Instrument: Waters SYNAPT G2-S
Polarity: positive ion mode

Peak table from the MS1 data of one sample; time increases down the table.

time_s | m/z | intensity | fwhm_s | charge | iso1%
574 | 483.178 | 1.0e3 | 5 | - | -
574 | 489.317 | 8.4e2 | 8 | - | -
574 | 355.132 | 7.8e2 | 6 | - | -
574 | 445.224 | 7.2e2 | 6 | - | -
574 | 371.105 | 6.2e2 | 8 | - | -
574 | 577.371 | 6.2e2 | 8 | 1 | 41
574 | 533.344 | 6.1e2 | 6 | - | -
574 | 512.378 | 4.9e2 | 25 | - | -
574 | 499.151 | 4.1e2 | 6 | - | -
574 | 731.582 | 3.4e2 | 9 | - | -
575 | 711.502 | 3.1e3 | 3 | - | -
575 | 554.462 | 3.0e3 | 4 | 1 | 27
575 | 733.517 | 1.8e3 | 5 | - | -
575 | 776.623 | 1.1e3 | 8 | 1 | 67
575 | 962.737 | 9.3e2 | 6 | - | -
575 | 339.157 | 7.6e2 | 6 | - | -
575 | 481.868 | 5.9e2 | 5 | - | -
575 | 732.596 | 5.2e2 | 24 | - | -
575 | 782.596 | 5.2e2 | 15 | - | -
575 | 577.341 | 3.5e2 | 13 | - | -
576 | 689.489 | 4.6e3 | 4 | 1 | 30
576 | 510.435 | 2.4e3 | 4 | - | -
576 | 405.357 | 2.2e3 | 3 | - | -
576 | 449.383 | 1.8e3 | 4 | - | -
576 | 466.409 | 1.6e3 | 6 | - | -
576 | 385.236 | 7.6e2 | 6 | - | -
576 | 493.407 | 4.8e2 | 4 | - | -
576 | 963.752 | 3.9e2 | 4 | - | -
576 | 215.126 | 3.5e2 | 13 | - | -
576 | 818.669 | 3.4e2 | 9 | - | -
576 | 737.554 | 3.3e2 | 30 | - | -
576 | 644.495 | 3.2e2 | 17 | - | -
577 | 383.315 | 8.6e2 | 7 | - | -
577 | 339.286 | 8.3e2 | 4 | - | -
577 | 351.141 | 4.1e2 | 25 | - | -
578 | 509.326 | 4.7e2 | 21 | - | -
578 | 797.551 | 3.4e2 | 8 | - | -
578 | 402.360 | 3.4e2 | 8 | - | -
579 | 623.450 | 6.4e3 | 3 | - | -
579 | 327.255 | 4.8e2 | 8 | - | -
579 | 593.418 | 4.0e2 | 15 | - | -
579 | 583.399 | 3.7e2 | 30 | - | -
579 | 658.506 | 3.6e2 | 14 | - | -
579 | 172.095 | 3.6e2 | 42 | - | -
580 | 808.737 | 4.2e2 | 9 | - | -
580 | 858.610 | 3.3e2 | 14 | - | -
581 | 838.630 | 3.3e2 | 14 | - | -
581 | 801.632 | 3.2e2 | 29 | - | -
582 | 535.398 | 6.1e3 | 8 | - | -
582 | 513.385 | 4.8e3 | 5 | - | -
582 | 423.322 | 1.6e3 | 6 | - | -
582 | 269.098 | 5.7e2 | 7 | - | -
582 | 803.644 | 5.5e2 | 12 | - | -
582 | 824.766 | 4.6e2 | 15 | 1 | 65
582 | 850.791 | 4.0e2 | 8 | - | -
582 | 435.198 | 4.0e2 | 45 | - | -
582 | 846.705 | 3.6e2 | 33 | - | -
582 | 881.755 | 3.5e2 | 11 | - | -
582 | 621.369 | 3.5e2 | 11 | - | -
582 | 442.301 | 3.5e2 | 16 | - | -
582 | 787.681 | 3.4e2 | 22 | - | -
582 | 815.689 | 3.3e2 | 8 | - | -
583 | 483.361 | 1.7e3 | 3 | - | -
583 | 493.349 | 1.0e3 | 10 | 1 | 36
583 | 818.600 | 4.3e2 | 9 | - | -
583 | 387.136 | 4.2e2 | 13 | - | -
583 | 964.733 | 3.8e2 | 9 | - | -
583 | 702.535 | 3.3e2 | 25 | - | -
585 | 920.687 | 3.2e3 | 3 | 1 | 43
585 | 729.555 | 5.6e2 | 11 | - | -
585 | 772.574 | 4.7e2 | 12 | - | -
585 | 371.161 | 4.5e2 | 14 | - | -
585 | 871.713 | 4.1e2 | 9 | - | -
586 | 876.661 | 2.7e3 | 3 | - | -
586 | 519.402 | 1.1e3 | 6 | 2 | 68
586 | 510.891 | 8.3e2 | 6 | - | -
586 | 684.518 | 5.8e2 | 8 | - | -
586 | 506.320 | 3.9e2 | 7 | - | -
586 | 811.587 | 3.8e2 | 15 | - | -
586 | 693.528 | 3.3e2 | 33 | - | -
587 | 832.635 | 3.2e3 | 3 | - | -
587 | 688.485 | 1.8e3 | 15 | - | -
587 | 1020.775 | 5.7e2 | 5 | - | -
587 | 462.288 | 5.0e2 | 44 | - | -
587 | 377.325 | 4.7e2 | 8 | - | -
587 | 816.599 | 3.8e2 | 13 | - | -
588 | 728.550 | 7.4e2 | 9 | - | -
588 | 714.586 | 4.8e2 | 26 | - | -
588 | 790.600 | 4.3e2 | 6 | - | -
588 | 614.484 | 3.9e2 | 16 | - | -
588 | 402.356 | 3.9e2 | 38 | - | -
588 | 772.582 | 3.5e2 | 14 | - | -
589 | 789.613 | 1.6e3 | 5 | - | -
589 | 453.442 | 7.5e2 | 6 | - | -
589 | 526.429 | 6.9e2 | 6 | 1 | 30
589 | 684.526 | 5.9e2 | 11 | - | -
589 | 570.456 | 5.6e2 | 8 | - | -
589 | 689.502 | 3.5e2 | 8 | - | -
589 | 658.516 | 3.4e2 | 26 | - | -
590 | 744.582 | 2.8e3 | 3 | 1 | 52
590 | 280.097 | 4.0e2 | 25 | - | -
591 | 700.557 | 3.0e3 | 5 | 1 | 19
591 | 793.580 | 4.7e2 | 5 | - | -
591 | 439.193 | 4.3e2 | 32 | - | -
591 | 770.568 | 3.6e2 | 16 | - | -
591 | 870.740 | 3.2e2 | 7 | - | -
592 | 356.351 | 5.4e2 | 3 | - | -
592 | 732.520 | 4.4e2 | 8 | - | -
592 | 420.345 | 3.7e2 | 6 | - | -
592 | 379.192 | 3.3e2 | 19 | - | -
593 | 507.364 | 5.6e2 | 8 | - | -
593 | 217.105 | 4.8e2 | 10 | - | -
593 | 566.388 | 4.7e2 | 45 | - | -
593 | 539.379 | 3.8e2 | 6 | - | -
593 | 748.549 | 3.7e2 | 13 | - | -
593 | 308.207 | 3.4e2 | 10 | - | -
594 | 406.328 | 7.3e2 | 5 | 1 | 31
594 | 506.316 | 6.5e2 | 28 | - | -
594 | 793.593 | 5.9e2 | 18 | 1 | 41
594 | 843.676 | 5.7e2 | 7 | - | -
594 | 551.336 | 3.4e2 | 24 | - | -
594 | 325.271 | 3.3e2 | 7 | - | -
595 | 419.372 | 2.1e3 | 3 | - | -
595 | 480.427 | 1.6e3 | 3 | - | -
595 | 463.398 | 1.4e3 | 6 | - | -
595 | 353.302 | 1.0e3 | 5 | - | -
595 | 495.354 | 4.6e2 | 11 | - | -
595 | 601.441 | 4.2e2 | 16 | - | -
595 | 561.361 | 3.5e2 | 8 | - | -
596 | 621.362 | 5.9e2 | 48 | - | -
596 | 517.332 | 4.2e2 | 47 | - | -
596 | 694.543 | 4.0e2 | 30 | - | -
596 | 173.079 | 3.5e2 | 28 | - | -
596 | 1008.800 | 3.4e2 | 20 | - | -
596 | 523.600 | 3.2e2 | 64 | - | -
597 | 149.023 | 2.8e3 | 4 | - | -
599 | 409.271 | 4.2e3 | 5 | 1 | 19
599 | 548.425 | 2.5e3 | 5 | 2 | 50
599 | 796.737 | 7.1e2 | 12 | - | -
599 | 539.910 | 6.9e2 | 6 | 2 | 61
599 | 347.316 | 6.3e2 | 5 | - | -
599 | 1078.820 | 4.4e2 | 6 | - | -
599 | 768.702 | 4.3e2 | 9 | - | -
599 | 402.360 | 4.0e2 | 13 | - | -
599 | 479.333 | 3.7e2 | 19 | - | -
599 | 795.722 | 3.7e2 | 6 | - | -
599 | 799.678 | 3.7e2 | 17 | - | -
599 | 816.709 | 3.6e2 | 16 | - | -
599 | 507.321 | 3.5e2 | 11 | - | -
599 | 876.793 | 3.5e2 | 11 | - | -
599 | 836.778 | 3.2e2 | 19 | - | -
600 | 600.423 | 7.1e2 | 6 | - | -
600 | 795.609 | 4.4e2 | 21 | - | -
600 | 743.573 | 3.4e2 | 6 | - | -
601 | 677.475 | 7.0e2 | 8 | - | -
601 | 698.536 | 6.8e2 | 5 | - | -
601 | 815.651 | 6.0e2 | 16 | - | -
601 | 857.695 | 5.4e2 | 13 | - | -
601 | 691.488 | 5.2e2 | 13 | 1 | 53
601 | 872.722 | 5.0e2 | 10 | - | -
601 | 550.338 | 5.0e2 | 11 | - | -
601 | 719.526 | 4.6e2 | 24 | - | -
601 | 827.708 | 4.3e2 | 17 | - | -
601 | 663.452 | 4.3e2 | 11 | - | -
601 | 787.586 | 4.2e2 | 9 | - | -
601 | 775.618 | 4.2e2 | 20 | - | -
601 | 869.695 | 4.2e2 | 14 | 1 | 70
601 | 839.287 | 4.0e2 | 10 | - | -
601 | 301.077 | 3.5e2 | 7 | - | -
601 | 776.543 | 3.5e2 | 15 | - | -
601 | 704.549 | 3.5e2 | 8 | - | -
601 | 919.710 | 3.2e2 | 24 | - | -
602 | 521.379 | 1.7e3 | 9 | - | -
602 | 549.412 | 1.5e3 | 10 | - | -
602 | 565.385 | 1.2e3 | 35 | - | -
602 | 843.684 | 7.0e2 | 9 | 1 | 75
602 | 705.502 | 7.0e2 | 12 | 1 | 58
602 | 516.423 | 6.6e2 | 9 | - | -
602 | 859.716 | 6.4e2 | 3 | - | -
602 | 495.307 | 5.6e2 | 12 | - | -
602 | 829.660 | 5.5e2 | 27 | - | -
602 | 818.671 | 5.4e2 | 5 | - | -
602 | 747.558 | 5.1e2 | 13 | - | -
602 | 829.721 | 5.1e2 | 47 | - | -
602 | 815.709 | 5.1e2 | 15 | - | -
602 | 883.716 | 4.8e2 | 6 | - | -
602 | 675.510 | 4.6e2 | 7 | - | -
602 | 855.682 | 4.4e2 | 44 | 1 | 56
602 | 813.691 | 4.4e2 | 20 | - | -
602 | 720.523 | 4.2e2 | 13 | - | -
602 | 731.521 | 4.0e2 | 6 | - | -
602 | 843.739 | 4.0e2 | 5 | - | -
602 | 690.531 | 3.8e2 | 17 | - | -
602 | 557.409 | 3.7e2 | 33 | - | -
602 | 729.563 | 3.6e2 | 8 | - | -
602 | 905.682 | 3.6e2 | 12 | - | -
602 | 280.097 | 3.4e2 | 33 | - | -
603 | 654.513 | 6.4e2 | 4 | - | -
603 | 831.676 | 4.8e2 | 13 | - | -
603 | 350.252 | 3.3e2 | 12 | - | -
